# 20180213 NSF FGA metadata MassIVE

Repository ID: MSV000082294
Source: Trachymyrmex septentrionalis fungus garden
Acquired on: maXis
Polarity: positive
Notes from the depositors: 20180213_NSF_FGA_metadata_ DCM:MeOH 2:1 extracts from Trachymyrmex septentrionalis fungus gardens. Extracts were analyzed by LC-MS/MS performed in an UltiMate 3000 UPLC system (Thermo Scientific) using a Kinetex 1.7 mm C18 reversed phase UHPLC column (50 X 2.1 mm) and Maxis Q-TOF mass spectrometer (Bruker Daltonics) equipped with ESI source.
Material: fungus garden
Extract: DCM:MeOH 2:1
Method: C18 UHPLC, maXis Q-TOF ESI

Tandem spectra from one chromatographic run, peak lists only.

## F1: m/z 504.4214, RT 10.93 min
     Ion m/z    abundance
=========================
    111.1141           79
    135.9638           72
    157.0986          113
    167.9934          139
    213.1692           87
    395.2475           98
    442.8550           93
    453.4460           75
    457.2919          209
    457.4868           75
    460.2780           84
    473.3898           79
    502.4127          167
    504.4222         1000

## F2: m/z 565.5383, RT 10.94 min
     Ion m/z    abundance
=========================
     95.0886          210
    142.1138          114
    165.1642          142
    170.1496          135
    282.2800         1000
    283.2816          288
    308.2868          114
    310.3120          885
    362.3483          143
    519.4574          166
    522.4750          121
    524.3809          119
    546.3739          151
    563.4120          170

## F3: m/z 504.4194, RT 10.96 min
     Ion m/z    abundance
=========================
    105.0685           60
    133.0648           35
    133.1107           33
    142.9274           43
    149.1324           35
    160.9816           42
    176.1522           68
    193.9609           42
    247.2416           40
    303.3110           42
    489.4024           57
    501.4798           50
    502.4426           44
    504.4188         1000

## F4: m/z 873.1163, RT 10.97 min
     Ion m/z    abundance
=========================
    116.1296           73
    124.0846           80
    173.1492           62
    174.1590           68
    214.1564           87
    362.3344           80
    413.0208           68
    555.4072           60
    667.3950           78
    716.2571           56
    722.4352           59
    834.4650           63
    870.6149          157
    873.1118         1000

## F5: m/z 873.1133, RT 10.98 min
     Ion m/z    abundance
=========================
    128.1077           84
    173.1516           86
    192.9700           99
    214.1291           82
    365.1864           70
    513.2968           73
    724.8021           79
    784.9593           87
    790.0184          104
    800.5175           84
    870.5253           72
    870.6599           78
    871.5668           80
    873.1115         1000

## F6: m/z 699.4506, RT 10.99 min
     Ion m/z    abundance
=========================
    167.9890          112
    184.1664          129
    279.2384          135
    310.0971          134
    327.6865          132
    362.3325          128
    366.1883          161
    412.3594          112
    421.2268          124
    430.2200          121
    618.0099          124
    619.5485          145
    653.4559          170
    699.4451         1000

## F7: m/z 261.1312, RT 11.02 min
     Ion m/z    abundance
=========================
    147.0402          103
    152.0170           92
    162.1195          105
    165.0634           69
    169.0854          117
    177.9630          107
    184.0958          107
    186.0591           78
    218.0970           92
    234.1738           46
    261.1332         1000

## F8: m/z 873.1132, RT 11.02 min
     Ion m/z    abundance
=========================
    173.1606          114
    310.2875           58
    345.2415           58
    542.9538           68
    583.4714           69
    610.4816           72
    675.3973           78
    707.4952           65
    745.5890           72
    753.4814           62
    793.4947           62
    803.4862           73
    869.5950          111
    873.1118         1000

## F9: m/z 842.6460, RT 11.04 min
     Ion m/z    abundance
=========================
    131.0908           86
    296.2147           93
    330.1426           78
    359.1494           72
    381.1208           68
    397.1694           65
    477.3145           81
    578.7741           67
    604.4604           58
    720.9495           92
    840.1151           78
    840.3177           80
    840.6274          188
    842.6531         1000

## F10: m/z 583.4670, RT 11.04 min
     Ion m/z    abundance
=========================
    111.1186          279
    133.0998          343
    167.9968         1000
    169.9867          542
    208.1642          389
    254.2456          354
    272.2521          354
    301.2139          536
    304.2607          450
    311.3261          321
    327.2211          820
    330.2813          376
    541.4396          312
    583.4698          287

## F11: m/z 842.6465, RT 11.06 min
     Ion m/z    abundance
=========================
    327.2314           78
    331.2730           82
    367.1979           81
    704.9709           94
    743.5489           85
    772.5383           79
    776.6142           80
    783.4508           88
    799.0242           77
    823.5020           87
    839.5763          125
    839.6471           87
    840.6248          246
    842.6398         1000

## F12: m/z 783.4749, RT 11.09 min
     Ion m/z    abundance
=========================
    117.0890           70
    173.1326          118
    242.0961           70
    247.1263           68
    344.2148           77
    362.3413           80
    631.8191           64
    645.5265           77
    719.5460          107
    779.4789          107
    781.1913           90
    781.4738           66
    781.6867           72
    783.4764         1000

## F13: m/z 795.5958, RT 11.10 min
     Ion m/z    abundance
=========================
    127.0298          161
    235.1627          116
    246.8662          178
    292.9842          116
    299.2574          115
    370.3435          131
    483.2948          159
    553.3381          164
    554.3727          158
    753.0378          134
    792.0054          172
    792.8079          150
    793.4710          352
    795.5906         1000

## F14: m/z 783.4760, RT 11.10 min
     Ion m/z    abundance
=========================
    123.1127           40
    143.0874           41
    173.1366           41
    198.9707           39
    217.1020           50
    260.2473           47
    499.2779           38
    501.2813           66
    502.2790           41
    719.5839           42
    781.1386           47
    781.1930           47
    781.5571           49
    783.4749         1000

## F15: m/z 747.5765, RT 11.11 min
     Ion m/z    abundance
=========================
    106.0678           83
    125.0818           72
    195.0041          652
    196.0057           99
    218.1316           70
    523.3367           76
    574.4683           94
    609.4833           72
    635.4314          244
    636.4744           63
    744.5936           73
    745.4976           64
    745.5554          144
    747.5809         1000

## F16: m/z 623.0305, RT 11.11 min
     Ion m/z    abundance
=========================
    125.9904          106
    204.9714          110
    373.9733          119
    393.9678          116
    394.9709          111
    414.9704          105
    416.9644          138
    455.9878          152
    475.9993          167
    477.9890          220
    540.0050         1000
    541.0079          178
    558.0149          220
    623.0295          839

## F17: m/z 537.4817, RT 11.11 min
     Ion m/z    abundance
=========================
    123.1097           63
    145.1008           60
    151.1551           57
    245.1928           53
    282.2808          186
    283.2884           77
    289.2665           50
    306.9715           60
    366.1683           60
    388.3553           47
    445.1845           58
    463.3384           50
    469.2084           52
    537.4841         1000

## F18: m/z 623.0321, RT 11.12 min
     Ion m/z    abundance
=========================
    371.9761          164
    393.9696          230
    395.9597          138
    413.9777          258
    457.9782          156
    475.9931          196
    477.9744          209
    540.0027          915
    541.0035          356
    557.9854          150
    558.0236          519
    620.6188          138
    621.4188          161
    623.0340         1000

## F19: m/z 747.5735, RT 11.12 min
     Ion m/z    abundance
=========================
    107.0772           82
    109.0981          142
    159.1171           85
    187.1465           76
    195.0033          780
    205.1969           97
    405.3760           88
    551.5007           79
    552.4957           78
    633.4457           83
    635.4518          196
    745.5076          143
    745.5543          100
    747.5651         1000

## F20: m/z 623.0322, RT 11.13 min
     Ion m/z    abundance
=========================
    310.3129          151
    331.9546          185
    351.9594          231
    395.9646          139
    413.9833          245
    415.9732          126
    455.9857          128
    475.9888          152
    477.9820          407
    540.0037          938
    541.0021          195
    558.0198          515
    559.0175          120
    623.0325         1000

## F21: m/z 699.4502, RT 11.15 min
     Ion m/z    abundance
=========================
    173.0991          151
    267.1230           80
    289.1748           69
    299.0615           65
    372.3329           71
    379.0885          118
    423.0125           69
    454.3899           88
    628.5765           94
    658.9785           77
    676.9352           96
    696.6069          114
    697.3426           66
    699.4471         1000

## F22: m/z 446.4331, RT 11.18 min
     Ion m/z    abundance
=========================
    121.1040          702
    135.1167          528
    220.1542          199
    268.2329          478
    283.3056          360
    291.0074          491
    362.1931          323
    365.3833         1000
    399.2342          540
    400.2597          311
    444.3567          708
    444.4686          354

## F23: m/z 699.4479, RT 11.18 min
     Ion m/z    abundance
=========================
    119.1100          128
    164.0092          102
    166.0935          130
    167.9918          109
    192.0065          116
    346.1261          128
    355.0724          132
    467.2338          141
    559.5223          111
    631.4663          117
    697.3312          116
    697.6414          149
    697.7581          103
    699.4583         1000

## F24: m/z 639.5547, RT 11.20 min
     Ion m/z    abundance
=========================
    145.1003          125
    151.1495          144
    163.0782          129
    213.1157          158
    308.2906          125
    309.2993          142
    364.3537          189
    369.3594          123
    413.3864          154
    506.3434          145
    591.5425          131
    617.4106          134
    637.5298          234
    639.5472         1000

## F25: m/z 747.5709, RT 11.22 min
     Ion m/z    abundance
=========================
    195.0038          622
    203.1885           77
    327.2309           72
    333.1940           68
    521.3076           86
    522.3229           63
    551.5136           79
    552.5076           99
    609.4730           63
    633.4382          189
    634.4286           97
    635.4506          102
    745.5640          688
    747.5695         1000

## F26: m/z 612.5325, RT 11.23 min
     Ion m/z    abundance
=========================
    109.1023          345
    177.1826          339
    263.1931          512
    310.3110          458
    327.2224          428
    330.2750         1000
    331.2793          438
    331.3194          322
    362.3474          521
    386.3365          860
    446.4363          365
    572.4726          309
    586.5157          339
    609.4870          322

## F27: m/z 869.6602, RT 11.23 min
     Ion m/z    abundance
=========================
    115.9656           75
    163.0372           71
    218.9754           84
    284.0348           79
    389.1633           75
    585.3971           67
    611.3287           71
    706.4530           69
    714.5714           99
    753.5894           70
    811.0076          101
    865.5974           77
    867.6403           69
    869.6718         1000

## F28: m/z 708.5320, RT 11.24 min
     Ion m/z    abundance
=========================
    219.1763           67
    222.0908           84
    265.1458           68
    269.0911           67
    308.2939           65
    343.2056          195
    372.2817           66
    424.3248           71
    622.0231           88
    705.4901          188
    705.8094          141
    706.1563          118
    706.4847          332
    708.5291         1000

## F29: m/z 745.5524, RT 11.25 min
     Ion m/z    abundance
=========================
    111.1175           92
    159.1237           98
    187.0543           90
    195.0035         1000
    197.0058           87
    303.0182          102
    447.2476          179
    459.3195           72
    521.3119           89
    551.4985          158
    633.4294          174
    743.4225           76
    743.5276           73
    745.5562          821

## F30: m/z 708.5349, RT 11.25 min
     Ion m/z    abundance
=========================
    175.1488           48
    179.1648           53
    187.1144           48
    219.1708           89
    290.9690           50
    341.3390           69
    609.3976           57
    671.3939           46
    705.4703           86
    705.8419           89
    706.1542          182
    706.4999           70
    706.8791           66
    708.5341         1000

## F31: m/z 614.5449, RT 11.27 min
     Ion m/z    abundance
=========================
    125.1332          160
    238.2182          127
    280.2753          146
    291.1934          128
    308.2834          147
    312.3147          152
    330.2789          455
    358.3102          246
    359.3074          149
    362.3378          170
    386.3420          580
    387.3430          282
    612.5206          231
    614.5487         1000

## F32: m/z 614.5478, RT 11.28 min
     Ion m/z    abundance
=========================
    168.0006          115
    168.1386          156
    169.9931          122
    227.1506          122
    283.2599          122
    287.0065          122
    330.2757         1000
    358.3092          370
    362.3393          226
    370.0104          143
    386.3366          503
    611.5054          119
    612.5440          127
    614.5516          662

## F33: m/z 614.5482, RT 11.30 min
     Ion m/z    abundance
=========================
    142.1254          162
    255.1797          153
    308.2984          252
    323.2673          166
    330.2791          748
    332.2554          169
    345.1830          143
    358.3115          468
    362.3420          180
    363.3544          166
    386.3333          351
    612.3825          165
    612.5244          209
    614.5498         1000

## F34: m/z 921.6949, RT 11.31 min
     Ion m/z    abundance
=========================
    177.0110           37
    309.2736           47
    324.0372           38
    352.2186           41
    681.6697           38
    698.4713           43
    763.8314           36
    767.5229           30
    811.0525           31
    865.3269           38
    906.7352           37
    917.6685           29
    919.6533           70
    921.6923         1000

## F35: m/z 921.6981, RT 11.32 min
     Ion m/z    abundance
=========================
    133.1087           34
    142.9365           26
    169.9918           36
    173.0816           26
    195.1188           44
    337.1941           22
    574.7789           36
    579.1264           24
    581.1968           24
    635.0195           37
    865.0128           23
    901.8945           26
    919.6198           34
    921.6969         1000

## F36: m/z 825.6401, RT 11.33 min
     Ion m/z    abundance
=========================
    107.0841           63
    162.9943           70
    171.0382           80
    203.0707           75
    247.1454           61
    283.2564           61
    330.2964          118
    350.1896           65
    657.1600           80
    739.4343           68
    781.5271           68
    822.2390          105
    823.2422           81
    825.6396         1000

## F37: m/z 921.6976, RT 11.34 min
     Ion m/z    abundance
=========================
    207.0298           32
    232.0906           29
    309.2798           28
    311.2734           30
    391.2778           29
    437.2550           37
    545.9387           26
    713.4509           24
    754.4552           25
    798.4919           34
    829.5394           27
    858.6709           25
    918.3966           26
    921.6983         1000

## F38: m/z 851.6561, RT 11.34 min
     Ion m/z    abundance
=========================
    194.1477           33
    219.2117           36
    242.1294           30
    284.2684           34
    311.3347           30
    349.2730           36
    363.3425           33
    433.1985           37
    647.2858           30
    659.7093           32
    693.5432           33
    847.6522           32
    849.6274           32
    851.6556         1000

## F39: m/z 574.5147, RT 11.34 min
     Ion m/z    abundance
=========================
    168.0035          128
    238.2097          145
    304.2696          155
    308.2952         1000
    309.2864          121
    318.2786          286
    329.0212          133
    332.2833          264
    412.3103          124
    424.2396          116
    532.4559          143
    558.4070          143
    572.5039          279
    574.5125          790

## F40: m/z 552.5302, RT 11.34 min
     Ion m/z    abundance
=========================
    119.9538          233
    189.1681          173
    201.0449          173
    237.1647          173
    267.0492          220
    296.2954          603
    297.2966          273
    310.2616          165
    310.3088         1000
    324.0412          180
    388.3044          163
    506.2664          159
    550.5246          165
    550.6335          402

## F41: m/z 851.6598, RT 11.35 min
     Ion m/z    abundance
=========================
    133.1054           22
    217.0557           18
    268.2258           18
    268.9973           20
    372.2800           24
    651.4238           21
    714.4740           19
    766.6688           19
    773.0059           19
    787.4260           18
    847.6386           30
    849.6502           38
    849.7532           32
    851.6583         1000

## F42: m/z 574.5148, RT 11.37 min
     Ion m/z    abundance
=========================
     97.0596          135
    108.0882          138
    109.1030          135
    142.1202          158
    143.1244          150
    304.2509          147
    308.2924          427
    309.3032          488
    310.3007          147
    318.2804          167
    332.2947          248
    333.2804          138
    410.3567          185
    574.5156         1000

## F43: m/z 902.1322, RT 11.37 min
     Ion m/z    abundance
=========================
    117.9595           80
    255.1572           91
    279.0983          105
    294.9435           85
    354.9757           81
    444.3657           81
    583.5946           70
    705.4642          125
    837.2587           75
    855.5807          104
    898.5101          127
    899.1570          101
    900.5111           73
    902.1368         1000

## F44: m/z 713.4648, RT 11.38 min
     Ion m/z    abundance
=========================
     98.9834          135
    146.0029          103
    175.1431          101
    195.0055          121
    197.0966          160
    268.1315           99
    271.1121          105
    351.2934          121
    394.1142           97
    508.0016          118
    575.3842          122
    711.4611          100
    711.5003          111
    713.4604         1000

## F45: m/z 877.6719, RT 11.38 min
     Ion m/z    abundance
=========================
    198.9799           42
    199.0399           44
    232.2026           25
    233.1830           36
    324.2917           39
    484.3857           25
    574.9783           22
    708.5115           23
    715.5183           23
    723.5229           22
    807.3599           32
    809.5746           22
    875.6768           53
    877.6725         1000

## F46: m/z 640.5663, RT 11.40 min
     Ion m/z    abundance
=========================
    109.1021          161
    124.0820           88
    135.1222          210
    168.9652          137
    256.2047          107
    330.2782           96
    358.2858           91
    364.3601          149
    365.3751          137
    377.9681           96
    386.3349          189
    437.3175          114
    605.5167           87
    640.5647         1000

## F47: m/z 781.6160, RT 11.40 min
     Ion m/z    abundance
=========================
    174.1379          149
    191.1315           97
    195.0032          118
    198.9759           92
    206.0202          122
    263.2064          158
    283.2709          109
    343.2097          181
    713.4764          159
    715.4212           96
    761.7201           97
    778.5345          104
    779.4962          383
    781.6115         1000

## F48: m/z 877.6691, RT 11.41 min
     Ion m/z    abundance
=========================
    247.0767           27
    311.2823           17
    339.2006           16
    392.2791           16
    395.2345           17
    581.2789           16
    696.7440           18
    712.5150           17
    754.4427           17
    768.0198           18
    788.0452           20
    810.6133           27
    875.4862           20
    877.6693         1000

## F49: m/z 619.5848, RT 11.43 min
     Ion m/z    abundance
=========================
    227.9586          185
    308.2917          170
    336.3227         1000
    337.3294          229
    364.3527          423
    365.3701          214
    393.9757          264
    455.3554          155
    475.9971          271
    477.9963          249
    540.0014          807
    557.9826          171
    558.0259          282
    579.4550          249

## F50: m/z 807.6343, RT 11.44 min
     Ion m/z    abundance
=========================
    167.9948           34
    175.1459           40
    198.9710           30
    224.9977           37
    226.9501           31
    254.9380           34
    254.9853           68
    256.0322           45
    560.4994           45
    581.4747           32
    708.6155           37
    726.1417           46
    739.4402           37
    807.6322         1000

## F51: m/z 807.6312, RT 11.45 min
     Ion m/z    abundance
=========================
    130.9704           28
    167.9914           22
    339.0224           23
    493.4708           22
    541.2934           24
    581.5394           22
    587.5297           25
    739.4382           25
    740.4666           29
    744.6139           33
    804.5422           24
    805.5127           25
    805.6234           45
    807.6288         1000

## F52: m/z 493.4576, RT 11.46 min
     Ion m/z    abundance
=========================
    180.1826          212
    207.0447          138
    229.1729          179
    287.0147          124
    318.8131          120
    379.7740          125
    423.3023          138
    477.0354          129
    490.4314          227
    490.4783          284
    490.5351          146
    490.8020          179
    491.4482          177
    493.4643         1000

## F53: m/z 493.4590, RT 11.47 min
     Ion m/z    abundance
=========================
    112.1097          209
    153.1600          153
    213.0169          115
    309.2558          103
    408.4215          167
    423.1144          185
    424.1469           98
    443.4671           75
    490.3159           89
    490.4348          226
    490.5397          166
    491.3192           85
    491.4440          387
    493.4596         1000

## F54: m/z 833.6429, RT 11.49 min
     Ion m/z    abundance
=========================
    297.2011           39
    310.2795           44
    417.3094           40
    503.2749           47
    522.3366           66
    587.5400           51
    601.4454           47
    749.3292           39
    749.9946           41
    763.5530           40
    803.1060           78
    829.4722           44
    831.5808           39
    833.6467         1000

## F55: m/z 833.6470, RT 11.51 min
     Ion m/z    abundance
=========================
    225.0922           17
    257.2177           14
    264.1338           18
    343.0098           14
    525.4652           16
    552.3824           14
    559.4642           15
    608.1100           13
    677.3282           15
    713.4536           15
    778.1508           17
    804.7468           16
    831.4924           19
    833.6472         1000

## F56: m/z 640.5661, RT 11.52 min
     Ion m/z    abundance
=========================
    101.1135          144
    158.9911          152
    167.9931          159
    283.2646          111
    333.1105          111
    336.3226          248
    358.3086          740
    364.3527          181
    365.3606          178
    384.3366          205
    386.3369          304
    503.2704          115
    511.3266          115
    640.5633         1000

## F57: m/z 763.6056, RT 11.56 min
     Ion m/z    abundance
=========================
    176.9910           55
    239.0367           81
    380.3070           54
    423.1709           75
    460.3250           53
    479.3534           65
    497.2268           51
    509.4910           57
    681.4028           67
    704.9702           67
    745.1655           51
    760.4739           55
    761.5901           78
    763.6063         1000

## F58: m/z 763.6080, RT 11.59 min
     Ion m/z    abundance
=========================
    111.1221           67
    149.1343           83
    154.1283           70
    254.9056           76
    257.1969           97
    327.2512           63
    627.5621           68
    646.5397           76
    692.0146           67
    715.4254           64
    748.4293           77
    761.3755           70
    761.7436           83
    763.6060         1000

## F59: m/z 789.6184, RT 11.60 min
     Ion m/z    abundance
=========================
    101.0717           99
    171.0446           59
    206.1547           55
    241.0480           59
    329.2234           67
    331.2854           73
    359.1907           54
    437.2424           53
    526.0703           66
    723.6283           79
    786.9937          113
    787.4962          125
    787.5862          113
    789.6207         1000

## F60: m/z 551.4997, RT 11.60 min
     Ion m/z    abundance
=========================
    111.1147          116
    126.9693          101
    222.2135          157
    257.2253          137
    319.0820           96
    333.6700           87
    387.4007           99
    411.0969           89
    480.1707          101
    513.3136           92
    548.2894           87
    548.5183          211
    549.2734           86
    551.4938         1000

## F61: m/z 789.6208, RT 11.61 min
     Ion m/z    abundance
=========================
    156.9832           41
    171.1159           43
    310.2886           31
    389.3254           26
    561.5404           29
    619.5696           38
    626.0773           29
    649.5156           28
    722.6179           47
    786.0036           73
    786.4746           26
    786.7433           40
    787.5845           31
    789.6180         1000

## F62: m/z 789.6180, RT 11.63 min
     Ion m/z    abundance
=========================
     97.0731           20
    101.0682           20
    136.0795           21
    158.9876           30
    233.1227           19
    382.1763           21
    385.3288           18
    694.5638           18
    733.0264           19
    785.5368           20
    786.5203           25
    786.6534           26
    787.6767           27
    789.6202         1000

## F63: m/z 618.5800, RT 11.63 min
     Ion m/z    abundance
=========================
    125.0991          223
    127.9885          211
    136.1203          227
    336.3227          863
    337.3240          256
    362.3391          990
    364.3544          497
    368.3201          215
    393.9631          276
    455.9788          229
    475.9944          225
    540.0090         1000
    540.0696          227
    558.0195          362

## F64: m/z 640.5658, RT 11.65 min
     Ion m/z    abundance
=========================
    230.9832           89
    336.3135          106
    355.2936           98
    358.3131          270
    364.3557          157
    372.2588           98
    384.3198          230
    386.3381          211
    395.2818          108
    424.4327          104
    593.4988           96
    601.4166           93
    637.6969           96
    640.5630         1000

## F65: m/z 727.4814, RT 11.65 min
     Ion m/z    abundance
=========================
    163.1168          102
    176.9879          167
    195.0028          640
    251.2050           95
    277.1366           91
    331.2858          126
    448.2580          133
    537.4827          179
    669.3953          109
    685.4195          220
    724.8140          191
    725.4771          252
    725.5330           97
    727.4748         1000

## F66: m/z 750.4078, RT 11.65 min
     Ion m/z    abundance
=========================
    195.0029           79
    198.9738           59
    693.3638           36
    706.4980           35
    709.3826         1000
    710.3820          487
    711.3796          548
    712.3812          192
    713.4660           92

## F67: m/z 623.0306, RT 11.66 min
     Ion m/z    abundance
=========================
    232.9308          122
    331.9532          141
    351.9606          132
    393.9716          211
    395.9771          106
    455.9897           97
    476.0011          194
    477.9894          304
    478.9842           98
    540.0112          673
    558.0168          222
    579.4611           98
    621.4449          128
    623.0303         1000

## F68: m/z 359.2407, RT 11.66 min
     Ion m/z    abundance
=========================
    115.9645          171
    118.0592          103
    200.0585           88
    272.1526           85
    283.2046          128
    339.2259          112
    359.2386         1000

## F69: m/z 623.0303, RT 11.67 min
     Ion m/z    abundance
=========================
    149.1300          161
    351.9568          195
    352.0271          195
    371.9719          164
    393.9770          267
    456.0000          197
    475.9894          139
    477.9934          378
    479.0015          183
    540.0092          980
    558.0119          340
    579.4562          179
    619.4044          179
    623.0281         1000

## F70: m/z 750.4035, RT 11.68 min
     Ion m/z    abundance
=========================
    195.0124           76
    198.9766           85
    315.2238           54
    386.3372           50
    691.4867          102
    693.3481           44
    709.3797         1000
    709.4778           38
    710.2158           38
    710.3845          448
    711.3854          521
    712.3954          176
    713.4634          170
    730.4724           44

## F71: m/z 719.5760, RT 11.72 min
     Ion m/z    abundance
=========================
    109.1027          145
    135.0397          113
    195.0040          828
    327.0871          236
    364.2528          133
    523.4661          156
    524.4792          165
    705.4979          238
    715.5106          126
    716.4590          216
    717.4218          119
    717.4637          126
    717.5511          122
    719.5782         1000

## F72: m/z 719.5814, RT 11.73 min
     Ion m/z    abundance
=========================
    157.0989          197
    195.0026          994
    195.0331          181
    201.1641          219
    291.2464          172
    313.2939          178
    393.1750          174
    515.0103          201
    524.4768          282
    563.4601          227
    628.1003          193
    700.5785          178
    717.6876          172
    719.5795         1000

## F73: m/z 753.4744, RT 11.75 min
     Ion m/z    abundance
=========================
    198.9742          390
    308.3004           85
    565.3321           98
    567.3694           79
    580.3626          106
    691.4619          109
    705.4955           84
    707.5029           85
    711.3828           95
    713.4681         1000
    714.4721          547
    715.4691          173
    751.5969          100
    753.4749          473

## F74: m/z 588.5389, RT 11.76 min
     Ion m/z    abundance
=========================
    109.1038          240
    146.0170          142
    152.1065          130
    167.9967          130
    255.1193          135
    308.2980          182
    332.2926         1000
    333.3216          160
    382.9943          151
    388.2700          133
    472.4229          140
    551.4486          139
    586.5123          223
    588.5389          902

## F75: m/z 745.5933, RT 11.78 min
     Ion m/z    abundance
=========================
    109.0999           67
    176.9928          101
    195.0025          576
    239.2406           57
    415.2231           62
    420.2220           55
    551.5070          124
    573.4914           52
    600.3694           57
    703.2498           52
    738.5535           54
    743.4977           74
    743.5272           85
    745.5889         1000

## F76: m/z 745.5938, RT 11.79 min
     Ion m/z    abundance
=========================
    176.9901           70
    195.0036         1000
    196.0055           70
    223.0971           70
    226.9530           70
    331.2078           83
    343.1985           77
    411.2783           90
    551.4990           80
    581.4597           89
    676.5766           77
    742.7297           70
    743.8590           81
    745.5951          995

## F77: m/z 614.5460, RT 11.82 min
     Ion m/z    abundance
=========================
    100.1078          117
    175.1457          133
    229.1837          107
    310.3070         1000
    311.3097          182
    327.2318          169
    330.2614          104
    331.1800          104
    332.2931          546
    333.2914          147
    377.3781          182
    559.3661          123
    571.4830          185
    614.5526          810

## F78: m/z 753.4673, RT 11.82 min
     Ion m/z    abundance
=========================
    159.9694          179
    191.1823          169
    195.0015          164
    198.9723          312
    251.0480          176
    278.2183          157
    282.2543          162
    341.1595          171
    349.1207          167
    705.5178          398
    706.5043          160
    713.4706         1000
    714.4726          374
    724.4808          159

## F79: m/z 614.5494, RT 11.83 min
     Ion m/z    abundance
=========================
    123.1160           68
    236.2357           78
    310.3080         1000
    310.3636           70
    311.3111          284
    329.2416          210
    332.2962          435
    333.2993           84
    364.3609           78
    365.3638           57
    573.4034           59
    611.4847           58
    612.5264           57
    614.5431          485

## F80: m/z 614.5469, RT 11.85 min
     Ion m/z    abundance
=========================
    115.9685          130
    184.0995           83
    310.3106         1000
    311.3162          348
    327.2254          195
    329.2570          113
    332.2959          544
    333.2969          169
    364.9880           83
    611.4613          124
    611.5290           82
    612.5042          108
    612.5468           83
    614.5516          598

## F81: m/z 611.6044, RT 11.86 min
     Ion m/z    abundance
=========================
     95.0885           72
    130.0898           71
    171.1170           78
    257.2502           81
    282.2838           85
    310.3125         1000
    311.3130          189
    313.3839           71
    327.2230          120
    329.2415          125
    332.2935          192
    367.3643           72
    609.3772           75
    609.5372          119

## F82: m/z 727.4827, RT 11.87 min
     Ion m/z    abundance
=========================
    115.0502            8
    176.9922            8
    191.1864            8
    195.0054           64
    221.1401            7
    265.1593            8
    483.0241            7
    642.3706            7
    724.8359            8
    725.1721           23
    725.4305           11
    725.4712           29
    725.8369           15
    727.4841         1000

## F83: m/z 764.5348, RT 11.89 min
     Ion m/z    abundance
=========================
     95.0871          140
    101.0733           90
    310.9782           88
    327.0811          149
    372.1339           84
    453.2167          163
    480.3207          112
    579.3759          303
    580.3773          169
    654.5408           83
    705.5021          378
    706.5081          263
    725.4868          179
    727.4827         1000

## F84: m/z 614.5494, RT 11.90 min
     Ion m/z    abundance
=========================
    107.0979           56
    108.0940           71
    109.1026           62
    273.0380           63
    282.2871          149
    283.2824           65
    310.3105          926
    311.3144          227
    327.2288          102
    332.2925         1000
    332.3466           70
    333.2941           58
    570.5434           71
    611.5182           54

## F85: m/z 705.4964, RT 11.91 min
     Ion m/z    abundance
=========================
    109.1027          181
    167.9942          318
    308.2999          241
    327.0746          598
    327.1031          232
    357.1944          183
    448.2352          338
    453.2142          905
    454.1335          192
    567.4677          181
    579.3534          899
    580.3821          276
    681.1195          221
    705.4932         1000

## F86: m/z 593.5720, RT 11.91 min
     Ion m/z    abundance
=========================
    117.9591           97
    128.1077           53
    132.9891           59
    170.1474           77
    310.3096         1000
    311.3117          373
    312.3285           65
    333.2874           65
    334.2956          127
    437.2142           62
    590.5413           91
    590.9232           95
    591.4667           64
    591.5583           72

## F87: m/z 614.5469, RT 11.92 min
     Ion m/z    abundance
=========================
    142.1216           56
    282.2795          154
    297.3069           59
    310.3113          773
    311.3140          216
    327.2249           94
    329.2454          111
    332.2913         1000
    333.2986          200
    334.2931           53
    574.4932           52
    611.5388           68
    612.4846           61
    614.5468          987

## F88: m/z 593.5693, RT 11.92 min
     Ion m/z    abundance
=========================
    119.0879           37
    201.1628           39
    218.2011           36
    248.2538           37
    296.2693           38
    308.2872           36
    310.1917           37
    310.3113         1000
    311.3100          144
    312.3177           38
    332.2986          101
    335.3066           37
    590.5368          100
    591.5618           43

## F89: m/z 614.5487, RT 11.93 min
     Ion m/z    abundance
=========================
    128.1040           37
    258.2506           44
    268.2679           38
    310.3073          368
    311.3118          200
    327.2258          106
    328.2298           52
    329.2222           39
    332.2386           69
    332.2908          944
    333.2937          155
    611.4984           37
    612.5134           65
    614.5439         1000

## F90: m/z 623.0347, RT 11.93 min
     Ion m/z    abundance
=========================
    289.9478          176
    290.9272          238
    393.9857          253
    396.0080          160
    396.9452          175
    413.9823          183
    415.9686          204
    455.9889          262
    457.9771          174
    477.9901          577
    540.0063         1000
    559.0150          153
    619.3715          195
    623.0374          741

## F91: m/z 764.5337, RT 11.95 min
     Ion m/z    abundance
=========================
    198.9822          102
    327.0837           71
    328.0820           83
    453.2214          259
    475.2409           57
    579.3587          303
    580.3593           78
    694.5748           66
    703.4821           68
    705.4915          622
    706.5031          260
    715.4295           80
    725.4581          114
    727.4772         1000
